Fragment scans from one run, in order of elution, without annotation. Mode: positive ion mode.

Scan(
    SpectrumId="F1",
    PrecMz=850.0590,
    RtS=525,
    peaks=[(158.9710,5),(171.0630,5),(184.8898,9),(200.9530,4),(215.1730,4),(226.9480,6),(321.1947,3),(337.9320,3),(398.3878,3),(404.9115,3),(463.8179,4),(513.3452,5),(565.4225,3),(723.6075,3),(748.5139,4),(796.9158,4),(805.5676,6),(806.5334,3),(808.5268,3),(814.5515,8),(815.0759,12),(815.3195,4),(815.4671,5),(815.5645,100),(815.9741,7),(816.0646,94),(816.3584,3),(816.5628,63),(817.0113,4),(817.0670,18),(817.5673,17),(827.5660,5),(836.8816,3),(846.0557,4),(846.6401,4),(847.5662,5)]
)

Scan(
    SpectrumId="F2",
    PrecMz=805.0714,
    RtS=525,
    peaks=[(87.0431,29),(99.0813,41),(101.0973,33),(115.0726,39),(117.0898,100),(157.1033,38),(175.1352,85),(186.1249,44),(215.1469,79),(226.9528,61),(233.1767,29),(243.1568,25),(244.1677,83),(273.1855,52),(274.1946,22),(293.2065,22),(302.2073,37),(331.2058,32),(331.2314,24),(389.2460,44),(430.9126,26),(445.2979,37),(447.2941,82),(448.2906,23),(505.3411,58),(563.3928,73),(621.4091,35),(622.4206,25),(679.4620,40),(680.4701,27),(737.5193,47),(795.5202,22),(801.0422,37),(801.4988,27),(801.5488,30),(803.5709,32)]
)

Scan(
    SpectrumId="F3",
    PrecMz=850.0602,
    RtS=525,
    peaks=[(140.0674,3),(141.0235,3),(181.9507,4),(190.1708,3),(213.1053,3),(226.9509,5),(294.8644,4),(320.8637,3),(336.9272,3),(416.8814,3),(594.6808,3),(619.4117,3),(745.1814,4),(757.5358,2),(763.4904,3),(788.3046,3),(805.5239,4),(808.7090,2),(814.5615,8),(815.0500,3),(815.4146,2),(815.5659,100),(816.0627,68),(816.4584,3),(816.5632,33),(816.7693,2),(816.9938,3),(817.0765,14),(817.5695,4),(820.7341,3),(832.7689,3),(846.5737,3),(848.0735,2)]
)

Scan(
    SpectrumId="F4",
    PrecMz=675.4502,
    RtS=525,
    peaks=[(123.0662,4),(139.0722,4),(140.0842,4),(157.1216,7),(206.1424,5),(226.9543,8),(235.1591,6),(293.1989,4),(313.2010,5),(318.8769,4),(337.1032,19),(342.0056,4),(365.1352,44),(438.2402,5),(536.8228,5),(537.4848,13),(538.4850,5),(575.4601,4),(595.8928,3),(623.4175,5),(631.2068,4),(641.9057,4),(649.4014,4),(652.4439,11),(652.9546,4),(653.0951,4),(653.4523,7),(658.6918,6),(662.3926,5),(672.4346,5),(672.5327,4),(672.9788,10),(673.4824,13),(675.4487,100)]
)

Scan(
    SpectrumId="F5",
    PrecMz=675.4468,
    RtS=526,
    peaks=[(158.9609,3),(184.8929,5),(200.9435,2),(206.1375,6),(235.1590,3),(293.2090,2),(311.9265,5),(324.8916,2),(337.1077,19),(338.0959,3),(339.1123,2),(365.0626,3),(365.1409,14),(366.1422,4),(404.9198,3),(408.9319,2),(444.7441,2),(512.4395,3),(537.4177,3),(537.4961,5),(538.4866,4),(581.9400,3),(589.9087,2),(631.4189,4),(640.3309,2),(640.4005,3),(652.4302,5),(653.9418,2),(657.4753,3),(668.0703,2),(671.9570,3),(672.4501,3),(672.9728,10),(673.4554,5),(673.5607,6),(675.4484,100)]
)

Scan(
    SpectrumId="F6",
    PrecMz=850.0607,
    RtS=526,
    peaks=[(133.0838,2),(153.9884,3),(184.8895,4),(197.0710,2),(205.0831,3),(207.1366,2),(216.9230,3),(226.9528,8),(278.2390,3),(337.0739,2),(356.3431,2),(372.9728,2),(389.2537,4),(563.3364,2),(583.8490,2),(652.8482,2),(718.7751,2),(751.9805,3),(786.7649,2),(808.1058,3),(813.5692,3),(814.5625,6),(815.0598,7),(815.5626,100),(815.9139,4),(816.0635,92),(816.5642,35),(816.9601,3),(817.0677,27),(817.5725,8),(820.0091,3),(845.5738,3),(846.0865,4),(847.6556,2),(848.5061,3),(850.0517,4)]
)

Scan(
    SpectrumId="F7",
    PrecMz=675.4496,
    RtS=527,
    peaks=[(87.0445,1),(90.9751,1),(99.0790,4),(157.1252,4),(158.9668,2),(206.1281,2),(226.9502,2),(235.1407,3),(242.2986,1),(261.1117,3),(262.0215,2),(320.2576,2),(320.8659,1),(337.1071,15),(362.9276,2),(365.1373,30),(366.1435,2),(390.8544,2),(514.7100,1),(537.4965,5),(538.4807,2),(540.7208,2),(615.3147,1),(623.4290,2),(631.3984,2),(640.9031,2),(645.6536,1),(652.4455,3),(670.6228,2),(672.4340,3),(672.9702,8),(673.4213,2),(673.4708,9),(675.4512,100)]
)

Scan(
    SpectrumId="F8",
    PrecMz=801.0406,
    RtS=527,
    peaks=[(87.0429,11),(99.0790,9),(101.0975,24),(115.0759,18),(117.0906,27),(157.1099,12),(158.9619,14),(175.1324,12),(186.1219,11),(215.1462,14),(226.9520,32),(233.1718,12),(235.1606,10),(273.1861,18),(302.2088,27),(330.2291,10),(387.2292,9),(505.3259,13),(563.3697,16),(564.3746,9),(621.4082,15),(679.4558,21),(737.5056,17),(744.8423,14),(745.1852,10),(745.5332,9),(777.5197,12),(778.0330,17),(778.5369,15),(795.5395,19),(796.5481,9),(798.0573,15),(798.5774,11),(799.0558,11),(799.5197,11),(801.0405,100)]
)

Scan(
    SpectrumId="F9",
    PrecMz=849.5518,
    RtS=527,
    peaks=[(90.9775,5),(158.9415,3),(163.0860,3),(198.0454,3),(226.9504,5),(240.8542,3),(378.9229,5),(463.3024,3),(496.8318,3),(505.3882,5),(579.0301,3),(607.4209,3),(636.8271,3),(661.4158,3),(689.4478,3),(745.5176,3),(805.5282,9),(814.0870,3),(814.5648,16),(814.8501,3),(815.0490,10),(815.3333,4),(815.4105,3),(815.5610,100),(816.0615,82),(816.2087,3),(816.5627,48),(817.0674,18),(817.5065,6),(818.1099,4),(820.4871,3),(840.8041,3),(845.5923,8),(846.0858,5),(847.5779,4),(849.5471,5)]
)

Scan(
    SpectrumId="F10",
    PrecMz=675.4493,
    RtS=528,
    peaks=[(99.0804,2),(157.1249,4),(226.9450,2),(235.1618,3),(336.9319,2),(337.1026,16),(353.8406,2),(365.0205,2),(365.0771,2),(365.1357,21),(366.1464,4),(406.9195,2),(422.8933,2),(511.9985,2),(537.4846,7),(538.4883,2),(585.4019,2),(604.4133,2),(604.5361,3),(617.3918,2),(652.9777,2),(654.4514,2),(672.4688,3),(672.5452,2),(672.9681,8),(673.4146,3),(673.4733,13),(675.4471,100)]
)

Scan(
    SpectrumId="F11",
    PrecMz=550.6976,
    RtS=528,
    peaks=[(81.0305,59),(142.9364,53),(158.9996,38),(162.1037,38),(186.1311,49),(226.9514,89),(228.8141,53),(229.1530,48),(267.1709,100),(282.2203,62),(287.7993,48),(298.3357,44),(307.2149,52),(352.8946,45),(389.2468,71),(414.9755,66),(425.9542,51),(460.3777,38),(518.1727,51),(520.2942,44),(530.8593,49),(547.3895,59),(548.3463,48)]
)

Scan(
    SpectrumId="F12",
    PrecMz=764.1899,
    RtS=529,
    peaks=[(160.1047,8),(184.8844,14),(226.9500,14),(302.2051,14),(324.8833,8),(337.1048,18),(341.8860,8),(360.2447,11),(362.9342,12),(406.3857,9),(408.2616,10),(479.3176,8),(490.8664,10),(525.8581,13),(530.3420,8),(645.7343,8),(678.0472,8),(679.4551,14),(713.3909,10),(727.4757,14),(727.9791,20),(744.1832,8),(744.8441,17),(745.1765,41),(745.5170,48),(745.8513,10),(746.1966,14),(760.8744,9),(760.9197,8),(761.5518,20),(762.1671,15),(762.2068,14),(762.2826,8),(764.1917,100)]
)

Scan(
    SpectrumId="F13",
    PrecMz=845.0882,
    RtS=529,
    peaks=[(90.9763,6),(184.8882,11),(213.1072,5),(216.9090,6),(226.9589,16),(228.9588,5),(337.1018,7),(365.1327,15),(366.1469,9),(445.2348,6),(684.6459,6),(704.9030,5),(730.9526,6),(756.9960,8),(785.5399,6),(814.5566,22),(815.0744,10),(815.5600,68),(816.0641,46),(816.5674,37),(817.5655,8),(822.2326,13),(822.5398,7),(822.5707,8),(840.8983,15),(841.2415,14),(841.5840,27),(841.8911,9),(842.2504,9),(842.5787,10),(843.0872,11),(843.2745,6),(843.4965,11),(843.5615,21),(843.5833,24),(845.0856,100)]
)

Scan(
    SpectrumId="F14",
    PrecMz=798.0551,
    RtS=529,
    peaks=[(158.9638,47),(184.8871,27),(200.9561,24),(216.9299,25),(226.9520,90),(252.8749,41),(284.9248,22),(299.7354,29),(320.8607,45),(321.8750,21),(365.1367,27),(430.9066,43),(446.2721,21),(679.4598,27),(699.4605,28),(719.4966,33),(727.4758,29),(739.5181,24),(744.8568,57),(745.1785,45),(745.4944,28),(748.4979,35),(750.0242,24),(777.0140,22),(777.5477,89),(777.8013,27),(778.0351,100),(778.5346,35),(779.5336,22),(794.4669,64),(794.5015,55),(795.0234,22),(795.0499,32),(795.5524,67),(796.5436,42),(798.0521,42)]
)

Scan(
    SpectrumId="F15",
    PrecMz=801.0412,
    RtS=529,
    peaks=[(99.0769,4),(101.0931,4),(115.0732,3),(184.8913,3),(215.1463,3),(226.9509,10),(233.1739,5),(244.1690,3),(252.8765,3),(302.2069,4),(325.1937,3),(362.9224,2),(365.1315,4),(387.2386,2),(430.9115,3),(445.2803,2),(487.3221,3),(505.3335,3),(563.3829,3),(679.4628,4),(680.4588,3),(737.5037,3),(738.5510,5),(744.8753,3),(745.1924,4),(745.5287,4),(777.5270,5),(778.0407,6),(778.5400,2),(797.5602,2),(797.5863,3),(798.0536,5),(798.5504,10),(799.0526,5),(799.5394,18),(801.0375,100)]
)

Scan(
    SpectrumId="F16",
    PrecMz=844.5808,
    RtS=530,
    peaks=[(87.0455,5),(184.8892,7),(192.1866,3),(200.9521,5),(226.9459,4),(328.9225,3),(362.9298,3),(365.1380,25),(366.1386,5),(584.2014,4),(677.4350,4),(758.5567,4),(801.0674,3),(814.5565,9),(815.0431,6),(815.4437,4),(815.5613,19),(815.6882,3),(816.0762,15),(822.5801,6),(840.2167,4),(840.8429,4),(840.8973,3),(841.0899,4),(841.2366,9),(841.5850,18),(841.6606,8),(841.9071,10),(842.1132,9),(842.2408,8),(842.3373,4),(842.5830,7),(842.6763,3),(842.8745,4),(842.9199,7),(844.5833,100)]
)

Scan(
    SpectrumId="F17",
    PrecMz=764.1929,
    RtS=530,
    peaks=[(81.0304,12),(101.0701,15),(158.9632,14),(174.0922,7),(184.9803,7),(186.1270,10),(226.9487,29),(252.8770,11),(321.8667,14),(337.1083,14),(429.2818,7),(438.2801,12),(443.7779,9),(447.2894,13),(480.4833,8),(556.7745,8),(583.9009,9),(648.4328,9),(727.2511,7),(727.4719,15),(728.0197,8),(734.0295,8),(738.4840,7),(744.7601,9),(744.8416,40),(745.1842,44),(745.3994,8),(745.5202,29),(746.1843,8),(751.4552,8),(761.5423,14),(762.2205,11),(762.5089,14),(764.1870,100)]
)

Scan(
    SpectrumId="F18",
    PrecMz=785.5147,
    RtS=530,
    peaks=[(81.0307,2),(87.0445,7),(158.9698,1),(164.9635,1),(200.1230,2),(226.9522,2),(252.8806,1),(258.1623,2),(273.1871,1),(337.1063,2),(345.1977,1),(365.1358,2),(399.2327,1),(475.2838,1),(487.3257,2),(733.4918,2),(733.9666,2),(756.4946,2),(757.0005,3),(762.5145,9),(763.0134,4),(763.5351,1),(763.8564,3),(764.1916,4),(764.5360,3),(764.8827,2),(765.5381,2),(765.8940,1),(781.5283,3),(782.5084,1),(782.5853,2),(783.0418,13),(783.1945,4),(783.5392,14),(783.8702,4),(785.5173,100)]
)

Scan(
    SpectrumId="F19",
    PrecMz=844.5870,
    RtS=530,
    peaks=[(117.0898,3),(157.1245,2),(200.9535,2),(226.9561,3),(289.1342,2),(365.1334,5),(366.1455,3),(371.2412,2),(430.9188,2),(498.9120,2),(512.1987,2),(512.8196,2),(514.2961,2),(725.5599,2),(742.9948,2),(756.9988,2),(765.1012,2),(814.3214,2),(814.5730,2),(815.0598,2),(815.0986,2),(815.5649,8),(816.0596,6),(816.5632,2),(821.5732,2),(822.5701,2),(822.8938,4),(840.9021,4),(841.2107,2),(841.5707,13),(841.6485,2),(841.8946,7),(842.1050,7),(842.2366,3),(842.6110,8),(844.5838,100)]
)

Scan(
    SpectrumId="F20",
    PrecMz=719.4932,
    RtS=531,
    peaks=[(81.0309,4),(87.0469,5),(109.1014,4),(157.1315,6),(184.8901,18),(230.9866,4),(242.9265,4),(243.9368,6),(252.2700,12),(252.8780,5),(264.1767,6),(264.2689,30),(282.2773,9),(298.9226,4),(317.9249,5),(336.8065,4),(342.7667,8),(352.8884,6),(362.9251,5),(378.8171,5),(380.7593,4),(394.7802,5),(409.4684,7),(446.8103,5),(480.7465,8),(536.5013,5),(545.3690,6),(649.4866,5),(652.7621,7),(698.5775,14),(712.6755,5),(716.8193,6),(716.9672,5),(717.5264,15),(719.4949,100)]
)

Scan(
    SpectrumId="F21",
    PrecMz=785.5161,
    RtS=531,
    peaks=[(87.0454,8),(145.0879,1),(158.9631,1),(184.8894,1),(200.1222,1),(203.1307,1),(226.9476,1),(287.1814,1),(337.1057,1),(362.9330,1),(374.2605,1),(429.2849,1),(604.9285,1),(744.8500,1),(762.5143,7),(763.0163,4),(763.5110,3),(763.8572,2),(764.0105,2),(764.1824,2),(764.5199,2),(764.8791,1),(781.5622,1),(782.0410,1),(782.5203,1),(782.8757,1),(783.0435,11),(783.1955,1),(783.5428,13),(785.5173,100)]
)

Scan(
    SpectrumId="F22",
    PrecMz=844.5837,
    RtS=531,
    peaks=[(90.9759,1),(184.8884,1),(186.1264,1),(215.1413,2),(226.9540,2),(263.1757,1),(273.1646,1),(282.1941,1),(365.1250,2),(422.2623,1),(505.3855,1),(546.7421,1),(556.6113,1),(604.4045,1),(708.6486,1),(738.4832,1),(749.8837,1),(788.8712,1),(815.5625,1),(816.0458,2),(827.1784,1),(827.5482,1),(839.9446,1),(840.9105,1),(841.2368,5),(841.5686,5),(841.6738,2),(841.7286,1),(841.9118,5),(842.1034,5),(842.2619,3),(842.6029,3),(842.8622,1),(842.9044,1),(842.9978,1),(844.5859,100)]
)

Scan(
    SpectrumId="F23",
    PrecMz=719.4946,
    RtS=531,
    peaks=[(157.1216,3),(158.9641,4),(163.1195,3),(204.1236,3),(206.1369,2),(209.1614,3),(215.1858,2),(226.9487,4),(244.8396,4),(259.2112,3),(263.0550,3),(264.2649,4),(265.2794,3),(267.1822,3),(268.1362,2),(320.8701,3),(331.2429,4),(482.0120,3),(518.4874,3),(584.9202,3),(657.3811,3),(668.6696,3),(676.4756,3),(716.2446,3),(717.0286,2),(717.4794,4),(717.5269,5),(719.4948,100)]
)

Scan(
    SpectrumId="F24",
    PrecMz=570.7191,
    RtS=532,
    peaks=[(80.9440,3),(117.0924,3),(137.1049,3),(187.1278,3),(226.9528,6),(244.1669,3),(248.1667,3),(268.9576,3),(269.0023,3),(271.1541,3),(302.2081,3),(311.3337,3),(325.2337,4),(346.7876,5),(360.2582,3),(365.1424,4),(368.8965,4),(447.2896,3),(506.3488,3),(544.0203,3),(545.3723,3),(553.7564,3),(562.4413,4),(566.8848,3),(567.3633,6),(567.8604,7),(568.5800,3),(570.7194,100)]
)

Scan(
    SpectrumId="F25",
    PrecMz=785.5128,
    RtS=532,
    peaks=[(87.0446,7),(184.8894,1),(200.1228,1),(203.1319,1),(226.9502,1),(229.1439,1),(258.1599,1),(320.8652,1),(341.1950,1),(473.2682,1),(733.4980,1),(739.5150,1),(740.0106,1),(742.9777,1),(762.5099,6),(763.0159,6),(763.5204,2),(763.8498,2),(764.1932,3),(764.5175,2),(764.8525,2),(765.5228,1),(782.3798,1),(782.4906,1),(782.8682,1),(783.0356,11),(783.4703,2),(783.5434,13),(783.9573,1),(785.5144,100)]
)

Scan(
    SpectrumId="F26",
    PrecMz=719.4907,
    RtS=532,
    peaks=[(99.0640,2),(131.0804,2),(145.0821,2),(158.9649,3),(172.2090,2),(177.1136,2),(184.8953,3),(198.1241,2),(206.1397,4),(222.9611,2),(235.9062,2),(252.8737,4),(274.0350,2),(284.8092,2),(291.2187,2),(299.0287,2),(302.8532,2),(351.2106,2),(352.8501,2),(353.2375,2),(380.2815,2),(383.1443,2),(548.8428,2),(557.3628,2),(585.4325,2),(606.8323,2),(659.5988,2),(679.1383,2),(697.8837,2),(706.2418,2),(706.8497,2),(716.4282,2),(716.9741,2),(717.0260,5),(717.5219,8),(719.4927,100)]
)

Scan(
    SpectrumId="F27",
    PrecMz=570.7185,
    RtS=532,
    peaks=[(89.0579,3),(90.9767,4),(117.0869,4),(138.0705,3),(164.9245,3),(184.8860,3),(226.9447,4),(228.9576,4),(255.0639,2),(273.1952,2),(282.2725,3),(284.2915,4),(298.7790,3),(305.8746,2),(363.9410,2),(380.2578,4),(485.3093,3),(524.5460,3),(538.2977,2),(547.1507,3),(551.3353,3),(551.3794,3),(551.7026,3),(564.6527,2),(566.1142,3),(567.3607,2),(567.9044,4),(568.0304,4),(568.8660,2),(570.7167,100)]
)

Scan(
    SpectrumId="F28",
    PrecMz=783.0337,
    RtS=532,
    peaks=[(87.0448,33),(200.1209,21),(204.1255,10),(226.9538,23),(229.1373,10),(252.8784,11),(255.1580,17),(317.2026,9),(345.2341,10),(451.2881,10),(473.2789,19),(475.2911,19),(515.3198,11),(531.8290,11),(533.3188,10),(573.3671,14),(620.4130,11),(713.4772,13),(719.5029,10),(733.4938,44),(733.9985,18),(734.4926,15),(748.4962,11),(762.5151,85),(763.0112,37),(763.5150,61),(764.5092,11),(775.5032,10),(779.0127,19),(779.5193,37),(780.3293,10),(780.5462,15),(780.8367,11),(781.0197,11),(783.0336,100)]
)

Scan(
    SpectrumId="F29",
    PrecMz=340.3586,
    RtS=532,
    peaks=[(80.9486,6),(86.0926,4),(88.0734,4),(90.9764,6),(116.1093,5),(163.0769,7),(175.9553,3),(193.1237,4),(254.2197,4),(270.2763,5),(275.1210,4),(304.3087,4),(321.3174,4),(338.1042,57),(338.3417,11),(340.3570,100)]
)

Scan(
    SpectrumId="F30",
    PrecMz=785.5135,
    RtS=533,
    peaks=[(81.0326,1),(87.0442,3),(200.1204,1),(226.9542,1),(258.1631,1),(261.1654,1),(287.1907,1),(345.2397,1),(446.2279,1),(720.5380,1),(733.4890,2),(733.9999,1),(739.5730,1),(748.5035,1),(756.5087,1),(756.9922,1),(762.5137,4),(763.0060,4),(763.5143,1),(763.8613,1),(764.1917,2),(764.5184,2),(764.8668,1),(782.3121,1),(782.4787,1),(782.5505,1),(783.0404,12),(783.2482,1),(783.5446,11),(783.7761,1),(783.8484,1),(785.5157,100)]
)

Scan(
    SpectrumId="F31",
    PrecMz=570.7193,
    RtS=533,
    peaks=[(90.9754,2),(117.0915,2),(184.8871,2),(185.1198,2),(200.9471,2),(226.9536,4),(227.9547,2),(247.8338,2),(252.8793,2),(261.1089,2),(268.9467,2),(313.2061,2),(315.1245,2),(337.1028,2),(342.7647,2),(346.7878,2),(360.2466,2),(500.8654,2),(546.2540,2),(551.7344,2),(563.3743,2),(568.4064,3),(570.7194,100)]
)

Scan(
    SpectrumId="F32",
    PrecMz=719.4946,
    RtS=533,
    peaks=[(108.0870,2),(124.0783,2),(144.1025,2),(161.9981,2),(200.9539,2),(216.9215,2),(235.1584,3),(310.8351,5),(344.2147,2),(345.2357,2),(354.2247,2),(362.9215,2),(419.2543,3),(428.2539,2),(445.2762,3),(447.8968,2),(449.9029,2),(456.8376,2),(462.3279,2),(499.8309,2),(564.7567,2),(683.2385,2),(694.9719,3),(714.2020,2),(715.5499,2),(716.3697,2),(716.4960,2),(716.5538,2),(717.0063,5),(717.5080,9),(717.5982,3),(719.4960,100)]
)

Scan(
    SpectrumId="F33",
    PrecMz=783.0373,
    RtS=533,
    peaks=[(81.0330,9),(87.0455,32),(145.0901,10),(184.8900,14),(213.1109,10),(216.9216,12),(226.9543,19),(229.1481,12),(255.1520,11),(399.2358,10),(475.2793,9),(690.4874,8),(704.9810,12),(707.4522,9),(733.4870,19),(734.0022,26),(734.5019,16),(740.0017,14),(762.2427,11),(762.5149,100),(763.0107,33),(763.4965,23),(764.2032,11),(764.5276,16),(764.8503,8),(765.1778,12),(779.5173,13),(780.4866,13),(783.0320,69)]
)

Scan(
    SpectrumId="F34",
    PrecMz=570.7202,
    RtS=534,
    peaks=[(81.0308,2),(90.9779,2),(99.0800,2),(186.1222,1),(200.9506,1),(244.1709,2),(265.9637,1),(267.8503,1),(337.0924,1),(400.2101,1),(432.9165,1),(486.0997,1),(547.0439,1),(554.2979,1),(561.2881,1),(561.4280,1),(567.0487,1),(567.8232,1),(570.7199,100)]
)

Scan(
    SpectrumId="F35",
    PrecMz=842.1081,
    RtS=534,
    peaks=[(87.0467,24),(175.1364,19),(215.1390,19),(226.9501,90),(227.1992,18),(273.1918,29),(302.7119,22),(362.9260,25),(389.2516,33),(447.3008,20),(487.3253,29),(503.3331,23),(505.3364,26),(621.4199,29),(622.4133,19),(677.4348,18),(679.4625,28),(777.5309,27),(839.5751,23),(839.6324,26),(840.5732,25),(842.1128,100)]
)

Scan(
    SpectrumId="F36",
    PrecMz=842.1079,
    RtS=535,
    peaks=[(158.9615,21),(226.9489,79),(331.2191,18),(371.2434,33),(389.2510,41),(445.2824,21),(447.2918,25),(505.3408,35),(506.3341,21),(561.3649,24),(563.3807,28),(621.4090,24),(677.4277,21),(679.4636,45),(737.5010,44),(795.5467,24),(834.5896,29),(839.5708,31),(842.1066,100)]
)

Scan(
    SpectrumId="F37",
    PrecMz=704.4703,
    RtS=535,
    peaks=[(87.0469,7),(99.0776,6),(115.0838,4),(157.1234,5),(184.0745,21),(184.8910,7),(195.1077,6),(200.9502,8),(216.9213,5),(226.9510,25),(233.9398,4),(235.1380,4),(235.1591,6),(300.9521,4),(303.0140,4),(324.8742,4),(362.9236,6),(365.1347,44),(366.1392,11),(387.1529,4),(430.9028,9),(430.9380,4),(458.3048,4),(487.3140,4),(503.3395,4),(669.9130,4),(681.4722,7),(681.9698,6),(685.9736,4),(696.8639,5),(697.1166,6),(701.4641,9),(701.5250,7),(701.9843,20),(702.4827,9),(704.4716,100)]
)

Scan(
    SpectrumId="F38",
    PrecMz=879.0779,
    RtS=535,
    peaks=[(87.0459,3),(117.0914,7),(200.9505,5),(226.9521,5),(252.8759,6),(337.1095,5),(346.7966,5),(346.8465,4),(352.7967,3),(362.8860,3),(365.1322,3),(488.8836,4),(505.3361,3),(583.4262,4),(650.6532,3),(802.0477,4),(822.9025,3),(823.2639,3),(843.0686,3),(843.5814,7),(844.0779,8),(844.4841,3),(844.5837,99),(845.0822,100),(845.2752,5),(845.5891,51),(845.7586,5),(846.0877,19),(846.1696,3),(846.5316,3),(846.5738,3),(863.6031,3),(875.9882,4),(876.2562,3),(877.5141,3),(877.5703,7)]
)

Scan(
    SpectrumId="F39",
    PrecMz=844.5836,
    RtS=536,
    peaks=[(117.0906,1),(331.2312,1),(389.2598,1),(447.3021,1),(505.3349,1),(563.3740,1),(621.4189,1),(679.4614,1),(737.5007,1),(841.0845,1),(841.2280,1),(841.5811,1),(841.6705,1),(841.9055,1),(842.1077,6),(842.2385,1),(842.6043,5),(844.5836,100)]
)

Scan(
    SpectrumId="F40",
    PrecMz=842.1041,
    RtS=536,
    peaks=[(117.0917,15),(175.1339,13),(226.9524,20),(387.2358,18),(389.2516,16),(447.2946,25),(505.3348,27),(506.3332,11),(563.3813,10),(621.4107,22),(622.4167,13),(679.4514,16),(680.4608,12),(737.4990,13),(795.5405,21),(834.0955,12),(840.5396,9),(842.1055,100)]
)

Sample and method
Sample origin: Homo sapiens
Mass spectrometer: maXis
Run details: material: feces
Data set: Danone fermentation study
